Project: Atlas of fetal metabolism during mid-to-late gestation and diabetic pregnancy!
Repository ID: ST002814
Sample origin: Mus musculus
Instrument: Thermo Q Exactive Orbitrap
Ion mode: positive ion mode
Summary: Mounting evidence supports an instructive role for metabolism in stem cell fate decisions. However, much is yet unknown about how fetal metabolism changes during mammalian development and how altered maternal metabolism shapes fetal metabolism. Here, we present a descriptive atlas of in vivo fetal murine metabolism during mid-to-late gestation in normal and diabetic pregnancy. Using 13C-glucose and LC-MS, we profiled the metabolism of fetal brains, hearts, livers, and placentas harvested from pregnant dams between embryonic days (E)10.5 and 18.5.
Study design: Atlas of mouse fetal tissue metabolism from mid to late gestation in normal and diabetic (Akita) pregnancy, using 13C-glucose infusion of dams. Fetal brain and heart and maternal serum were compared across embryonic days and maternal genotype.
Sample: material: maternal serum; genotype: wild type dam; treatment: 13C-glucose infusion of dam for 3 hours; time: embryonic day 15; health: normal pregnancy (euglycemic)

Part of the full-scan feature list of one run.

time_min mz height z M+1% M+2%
10.64 115.095 6.1e3 - - -
10.70 398.955 1.7e4 - - -
10.70 331.053 1.5e4 - - -
10.70 192.167 1.0e4 - - -
10.70 171.088 9.8e3 - - -
10.70 184.133 8.0e3 - - -
10.70 421.320 6.2e3 - - -
10.76 122.027 1.2e5 - - -
10.76 308.090 1.0e5 - - -
10.76 175.144 9.4e4 - - -
10.76 214.982 6.2e4 - - -
10.76 215.098 5.6e4 - - -
10.76 164.128 4.8e4 - - -
10.76 215.007 4.4e4 - - -
10.76 314.053 4.0e4 - - -
10.76 296.097 4.0e4 - - -
10.76 210.140 3.8e4 - - -
10.76 180.086 3.5e4 - - -
10.76 509.171 3.4e4 - - -
10.76 228.122 2.7e4 - - -
10.76 238.091 2.4e4 - - -
10.76 351.102 2.3e4 - - -
10.76 393.999 2.1e4 - - -
10.76 136.042 2.1e4 - - -
10.76 239.004 2.1e4 - - -
10.76 673.227 1.8e4 - - -
10.76 292.992 1.7e4 - - -
10.76 332.053 1.7e4 - - -
10.76 212.015 1.5e4 - - -
10.76 622.005 1.2e4 - - -
10.76 251.069 1.2e4 - - -
10.76 176.092 1.2e4 - - -
10.76 169.133 1.0e4 - - -
10.76 274.273 7.8e3 - - -
10.76 177.148 7.0e3 - - -
10.76 150.026 6.0e3 - - -
10.81 218.026 4.5e5 1 22 -
10.81 408.045 3.1e5 - - -
10.81 147.028 3.0e5 1 18 -
10.81 213.070 2.9e5 1 22 -
10.81 409.048 2.4e5 - - -
10.81 268.065 1.9e5 1 27 16
10.81 429.023 1.6e5 1 45 -
10.81 175.023 1.3e5 1 22 -
10.81 410.051 1.1e5 - - -
10.81 139.002 9.1e4 - - -
10.81 256.042 7.7e4 - - -
10.81 129.018 7.3e4 - - -
10.81 172.116 7.0e4 - - -
10.81 431.030 5.4e4 - - -
10.81 411.055 5.0e4 - - -
10.81 151.625 4.4e4 - - -
10.81 157.013 3.7e4 - - -
10.81 409.018 3.6e4 - - -
10.81 212.129 3.3e4 - - -
10.81 233.999 3.2e4 - - -
10.81 266.965 3.2e4 - - -
10.81 252.971 3.0e4 1 24 -
10.81 432.033 2.8e4 1 44 -
10.81 444.998 2.3e4 - - -
10.81 140.005 2.1e4 - - -
10.81 392.010 1.9e4 - - -
10.81 426.102 1.8e4 - - -
10.81 523.070 1.8e4 - - -
10.81 288.947 1.4e4 - - -
10.81 224.076 1.3e4 - - -
10.81 283.992 1.2e4 - - -
10.81 221.149 1.2e4 - - -
10.81 446.001 1.2e4 - - -
10.81 288.037 1.1e4 - - -
10.81 244.117 1.0e4 - - -
10.81 365.205 9.3e3 - - -
10.81 136.075 9.2e3 - - -
10.81 191.127 8.4e3 - - -
10.81 83.061 8.2e3 - - -
10.81 115.075 7.8e3 - - -
10.81 146.117 7.8e3 - - -
10.81 462.144 7.3e3 - - -
10.81 200.183 6.5e3 - - -
10.81 617.177 6.4e3 - - -
10.81 117.102 6.3e3 - - -
10.86 133.112 3.9e4 - - -
10.86 215.047 3.8e4 - - -
10.92 236.997 1.4e5 1 23 -
10.92 133.080 8.7e4 - - -
10.92 213.120 5.8e4 - - -
10.92 133.055 3.7e4 - - -
10.92 561.113 1.9e4 1 51 -
10.92 402.225 9.8e3 - - -
10.92 117.092 8.0e3 - - -
10.97 344.184 1.3e5 1 15 -
10.97 347.105 9.6e4 1 33 19
10.97 70.066 3.5e4 - - -
10.97 357.248 3.0e4 - - -
10.97 467.064 2.7e4 - - -
10.97 425.186 1.1e4 - - -
10.97 253.046 1.1e4 - - -
10.97 145.097 9.3e3 - - -
10.97 188.175 7.8e3 - - -
10.97 464.142 7.5e3 - - -
